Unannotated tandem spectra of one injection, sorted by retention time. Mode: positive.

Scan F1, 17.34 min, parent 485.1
strong (>30%): 485.1
weak (<5%): 483.4 483.1 482.8 482.3 481.2 415.3 329.1 117.6 53.2

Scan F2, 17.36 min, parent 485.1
strong (>30%): 485.1
weak (<5%): 485.3 482.3 461.0 441.3 339.4 325.1 279.2 205.6 129.0

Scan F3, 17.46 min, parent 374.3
strong (>30%): 374.3
medium (5-30%): 372.2 366.6 308.9 305.9 305.2 187.2 167.5 113.0 101.1

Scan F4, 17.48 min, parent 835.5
strong (>30%): 173.1
medium (5-30%): 833.8 806.8 702.9 498.9 269.0 227.0 174.1 172.0 138.2

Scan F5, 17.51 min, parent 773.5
strong (>30%): 773.5
medium (5-30%): 577.5 519.3 513.7 512.2 495.3 473.1 340.0 226.9 179.2

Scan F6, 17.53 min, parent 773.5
strong (>30%): 773.5
medium (5-30%): 773.8 771.5 707.5 520.3 519.3 496.3 473.3 227.0 118.5

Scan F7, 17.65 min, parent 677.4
strong (>30%): 677.4
medium (5-30%): 675.5 662.4 641.4 614.4 547.2 464.5 374.3 252.9 97.5

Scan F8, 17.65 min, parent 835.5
strong (>30%): 173.1
medium (5-30%): 833.8 831.8 773.5 770.8 421.4 174.1 124.1 114.8 61.4

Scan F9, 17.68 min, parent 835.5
strong (>30%): 173.1
medium (5-30%): 833.8 703.9 362.9 310.1 298.9 174.1 171.7 75.3 46.6

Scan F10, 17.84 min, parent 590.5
strong (>30%): 590.5 590.4 571.5 335.3 311.3 262.2 173.1 142.1 138.1 135.1

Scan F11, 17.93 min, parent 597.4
strong (>30%): 597.4
medium (5-30%): 574.0 569.1 566.8 537.9 531.9 501.7 340.4 247.0 172.9

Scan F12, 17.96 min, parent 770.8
strong (>30%): 520.3 498.9 495.3 430.9 228.0 226.9 159.0 148.1
medium (5-30%): 519.3 496.3

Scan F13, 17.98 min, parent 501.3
strong (>30%): 501.3
medium (5-30%): 499.4 437.2 388.8 383.8 362.9 314.0 227.0 201.2 164.1

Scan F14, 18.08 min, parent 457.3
strong (>30%): 457.3 455.3
medium (5-30%): 454.3 393.2 377.2 315.2 255.2 197.5 184.9 81.4

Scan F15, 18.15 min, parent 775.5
strong (>30%): 775.5 773.5
medium (5-30%): 639.5 519.3 499.3 497.3 486.0 288.2 260.9 102.6

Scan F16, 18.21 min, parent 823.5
strong (>30%): 823.5
medium (5-30%): 823.4 788.0 773.6 489.3 456.3 337.1 271.0 266.0 184.1

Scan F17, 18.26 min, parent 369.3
strong (>30%): 369.3
medium (5-30%): 369.3 369.1 356.2 332.3 329.2 288.2 282.3 278.5 229.2

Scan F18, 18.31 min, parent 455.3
strong (>30%): 455.3
medium (5-30%): 453.7 383.3 365.0 288.3 243.9 173.0 148.1 123.1 109.1

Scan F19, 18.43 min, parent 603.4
strong (>30%): 603.4
medium (5-30%): 601.5 566.9 371.2 272.2 266.0 226.9 225.0 173.1 153.5

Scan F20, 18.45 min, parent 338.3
strong (>30%): 338.3
medium (5-30%): 321.3 304.3 303.3 254.2 193.2 167.1 149.1 135.1 111.1

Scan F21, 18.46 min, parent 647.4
strong (>30%): 647.4
medium (5-30%): 647.2 645.4 644.6 501.9 260.9 250.9 226.9 159.0 67.2

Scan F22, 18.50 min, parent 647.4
strong (>30%): 647.4
medium (5-30%): 554.3 369.6 306.9 291.3
weak (<5%): 647.3 338.3 311.3 310.9 227.0

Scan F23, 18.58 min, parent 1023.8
strong (>30%): 1023.8 686.4 685.4
medium (5-30%): 687.4 683.8 491.3 430.9 360.3 226.9 69.3

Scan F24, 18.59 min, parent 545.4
strong (>30%): 545.4
medium (5-30%): 543.5 543.3 512.3 409.5 391.3 207.1 184.9 173.1 166.5

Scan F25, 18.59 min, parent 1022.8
strong (>30%): 686.4 685.4
medium (5-30%): 859.9 687.5 586.2 430.9 360.3 351.3 227.0 123.1

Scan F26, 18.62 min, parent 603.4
strong (>30%): 603.4
medium (5-30%): 600.5 599.7 430.9 267.1 266.0 227.0 225.0 202.2 173.1

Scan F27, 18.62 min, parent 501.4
strong (>30%): 501.4 226.9
medium (5-30%): 499.4 458.0 437.2 360.3 188.7 170.0 138.9 101.0

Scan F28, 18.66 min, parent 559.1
strong (>30%): 559.1
medium (5-30%): 559.4
weak (<5%): 557.5 486.7 479.0 472.7 444.1 375.7 373.1 357.1

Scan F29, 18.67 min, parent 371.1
strong (>30%): 369.3 355.1
medium (5-30%): 371.2 371.2 371.1 356.1 305.2 285.0 267.0 260.5

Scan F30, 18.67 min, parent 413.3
strong (>30%): 413.3
medium (5-30%): 411.2 401.9 375.2 349.2 345.3 321.5 183.1 140.1 133.1

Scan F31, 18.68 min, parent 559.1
strong (>30%): 559.1
medium (5-30%): 559.4
weak (<5%): 559.2 559.0 559.0 558.9 557.4 556.8 556.4 402.8

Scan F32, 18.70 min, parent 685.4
strong (>30%): 685.4
medium (5-30%): 685.6 683.5 683.4 636.0 266.9 226.9 103.1 86.6 72.0

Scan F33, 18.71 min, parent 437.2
strong (>30%): 437.2
medium (5-30%): 437.4 383.3 371.2 358.4 357.3 339.3 315.3 301.2 283.2

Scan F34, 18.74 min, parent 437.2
strong (>30%): 437.2 357.4
medium (5-30%): 379.7 371.2 359.4 358.4 339.3 301.3 300.3 283.1

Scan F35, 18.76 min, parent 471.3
strong (>30%): 471.3
medium (5-30%): 471.3 469.4 469.3 405.2 405.1 319.2 266.0 217.1 173.6

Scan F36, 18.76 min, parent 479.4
strong (>30%): 479.4 421.4
medium (5-30%): 462.4 461.4 422.4 406.3 321.3 250.2 225.1 221.2

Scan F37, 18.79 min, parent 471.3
strong (>30%): 471.3
medium (5-30%): 471.3 465.9 366.1 337.1 324.2 322.3 266.0 215.1 130.0

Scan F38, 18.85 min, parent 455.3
strong (>30%): 455.3
medium (5-30%): 453.3 453.3 452.3 423.4 318.8 280.7 183.2 181.0 173.1

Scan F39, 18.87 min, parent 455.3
strong (>30%): 455.3
medium (5-30%): 454.9 452.8 452.3 371.2 327.0 292.4 232.9 224.1 144.1

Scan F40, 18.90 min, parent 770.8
strong (>30%): 227.0
medium (5-30%): 768.1 635.9 498.9 430.9 362.9 359.1 214.5 159.0 67.5

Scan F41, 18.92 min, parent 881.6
strong (>30%): 881.6 217.1
medium (5-30%): 879.7 565.0 432.9 226.9 218.1 190.2 159.0 103.4

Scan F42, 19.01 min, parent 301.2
strong (>30%): 301.2
medium (5-30%): 301.1 284.2 276.9 256.4 213.4 190.3 178.9 103.9 93.7

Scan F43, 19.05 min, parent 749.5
strong (>30%): 749.5
medium (5-30%): 728.7 685.6 482.2 476.2 437.2 301.2 217.9 217.1 150.1

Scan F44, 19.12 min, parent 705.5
strong (>30%): 705.5 227.0 159.0
medium (5-30%): 703.6 566.9 498.9 431.9 430.9 318.2 232.2

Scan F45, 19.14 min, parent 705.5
strong (>30%): 705.5
medium (5-30%): 687.7 498.9 460.3 430.9 325.6 226.9 159.0 144.4 132.1

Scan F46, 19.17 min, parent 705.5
strong (>30%): 705.5 430.9 227.0
medium (5-30%): 701.5 687.6 686.6 498.9 417.4 362.9 159.0

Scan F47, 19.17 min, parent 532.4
strong (>30%): 532.4 530.4 529.4
medium (5-30%): 530.5 530.5 529.5 521.9 519.3 496.3 205.1

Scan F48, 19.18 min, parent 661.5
strong (>30%): 661.4
medium (5-30%): 659.5 551.3 423.3 422.9 295.3 266.0 252.9 215.6 94.9

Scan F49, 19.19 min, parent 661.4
strong (>30%): 661.4
medium (5-30%): 657.9 644.6 642.5 612.2 506.4 398.7 384.2 362.9 193.1

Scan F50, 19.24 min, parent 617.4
strong (>30%): 617.4
medium (5-30%): 617.5 615.6 615.1 614.4 527.4 227.0 217.1 130.0 104.3

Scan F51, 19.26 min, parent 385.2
strong (>30%): 385.2
medium (5-30%): 383.3 383.3 371.2 354.6 296.0 295.7 232.1 177.3 156.1

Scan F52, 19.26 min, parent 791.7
strong (>30%): 791.7
medium (5-30%): 791.6 789.6 760.5 570.9 362.9 301.2 301.1 288.2 227.0

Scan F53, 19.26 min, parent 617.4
strong (>30%): 617.4
medium (5-30%): 617.6 615.6 615.5 586.7 485.4 338.3 217.1 173.1 130.0

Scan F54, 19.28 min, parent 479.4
strong (>30%): 479.4 462.4 461.4
medium (5-30%): 442.4 441.3 422.4 421.4 321.3 263.2 225.1

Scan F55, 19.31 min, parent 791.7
strong (>30%): 791.7
medium (5-30%): 791.5 789.5 394.2 239.9 235.0 227.0 184.9 159.0 130.0

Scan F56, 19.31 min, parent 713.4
strong (>30%): 226.9 159.0
medium (5-30%): 711.6 566.9 372.2 266.0 258.2 226.1 204.3 50.5

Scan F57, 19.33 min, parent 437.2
strong (>30%): 437.2
medium (5-30%): 437.2 437.1 435.4 371.2 369.8 359.3 357.4 320.9 283.3

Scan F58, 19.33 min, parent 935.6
strong (>30%): 935.6
medium (5-30%): 933.2 658.4 657.4 455.3 447.9 375.3 362.9 266.0 226.9

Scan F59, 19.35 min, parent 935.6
strong (>30%): 935.6
medium (5-30%): 867.6 773.5 657.3 577.4 524.3 461.4 362.9 226.9 174.1

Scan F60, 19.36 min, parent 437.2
strong (>30%): 437.2
medium (5-30%): 437.4 437.3 434.3 377.2 339.3 319.0 219.0 105.6 101.1

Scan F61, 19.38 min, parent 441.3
strong (>30%): 441.3
medium (5-30%): 439.4 439.3 439.2 438.2 372.2 371.2 181.1 180.1 79.6

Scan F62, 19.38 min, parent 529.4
strong (>30%): 529.4
medium (5-30%): 529.4 527.4 527.3 526.3 505.7 438.4 227.0 205.1 176.1

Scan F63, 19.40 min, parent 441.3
strong (>30%): 441.3
medium (5-30%): 439.4 438.4 438.2 226.9 173.1
weak (<5%): 439.3 439.2 316.2 269.7

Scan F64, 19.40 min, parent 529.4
strong (>30%): 529.4
medium (5-30%): 529.5 527.8 527.4 484.4 456.7 430.9 374.2 231.3 226.9

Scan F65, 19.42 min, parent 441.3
strong (>30%): 441.3
medium (5-30%): 439.4 439.2 438.2 371.2 315.2 305.2 272.2 189.5 159.0

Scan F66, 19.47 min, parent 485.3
strong (>30%): 485.3 441.3
medium (5-30%): 483.3 468.9 442.3 382.1 281.9 189.1 173.1 60.2

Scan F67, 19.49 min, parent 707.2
strong (>30%): 707.2
medium (5-30%): 705.5 705.1 226.9
weak (<5%): 707.5 540.8 441.3 430.9 225.1 159.0

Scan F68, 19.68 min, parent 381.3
strong (>30%): 381.3
medium (5-30%): 343.2 330.1 253.9 249.1 245.1 227.0 159.0 158.0 138.1

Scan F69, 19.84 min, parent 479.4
strong (>30%): 479.4 461.4
medium (5-30%): 462.4 442.5 442.3 441.3 421.4 321.3 225.2 125.1

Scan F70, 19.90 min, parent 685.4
strong (>30%): 685.4
medium (5-30%): 685.7 683.4 518.3 430.9 382.4 362.9 227.0 201.0 159.0

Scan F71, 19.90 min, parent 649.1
strong (>30%): 649.1
medium (5-30%): 647.5 647.4 646.2 430.9 379.9 378.9 227.0 159.0 135.4

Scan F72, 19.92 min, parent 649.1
strong (>30%): 649.1
medium (5-30%): 647.4 647.2 646.2 515.9 442.9 378.9 242.9 227.0 159.0

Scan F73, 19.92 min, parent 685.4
strong (>30%): 685.4
medium (5-30%): 685.3 665.5 430.9 402.0 371.2 364.2 226.9 163.4 150.0

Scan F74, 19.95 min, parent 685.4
strong (>30%): 685.4
medium (5-30%): 685.6 634.9 430.9 345.1 269.0 269.0 267.0 243.9 227.0

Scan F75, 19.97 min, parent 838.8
strong (>30%): 566.9 227.0 173.1
medium (5-30%): 770.8 702.9 634.9 498.9 430.9 362.9 159.0

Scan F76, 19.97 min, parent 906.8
strong (>30%): 634.9 227.0 159.0
medium (5-30%): 770.9 702.9 566.9 498.9 430.9 362.9 228.0

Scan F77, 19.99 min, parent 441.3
strong (>30%): 441.3
medium (5-30%): 438.4 438.2 423.4 403.2 399.0 371.2 269.1 227.0 218.9

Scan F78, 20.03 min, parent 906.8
strong (>30%): 634.9 362.9 227.0
medium (5-30%): 770.8 702.9 498.9 461.4 430.9 159.0 78.7

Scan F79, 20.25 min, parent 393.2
strong (>30%): 393.2
medium (5-30%): 365.3 336.2 317.6 313.2 310.2 274.0 273.1 212.0 142.9

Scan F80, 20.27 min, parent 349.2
strong (>30%): 349.2
weak (<5%): 349.0 329.3 328.2 322.5 289.9 277.0 246.0 212.8 141.4

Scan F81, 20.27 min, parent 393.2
strong (>30%): 393.2
medium (5-30%): 365.2 336.9 329.1 311.9 288.3 197.0 179.8 155.0 106.6

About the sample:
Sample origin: Peltigera hymenina (lichen)
MS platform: maXis
Sample: material: lichen surface scrape; method: UHPLC C18, Maxis Q-TOF, positive ESI; extract: 50:50 acetonitrile/water
Title: Peltigera sp Lichen Average Surface Scrape
Repository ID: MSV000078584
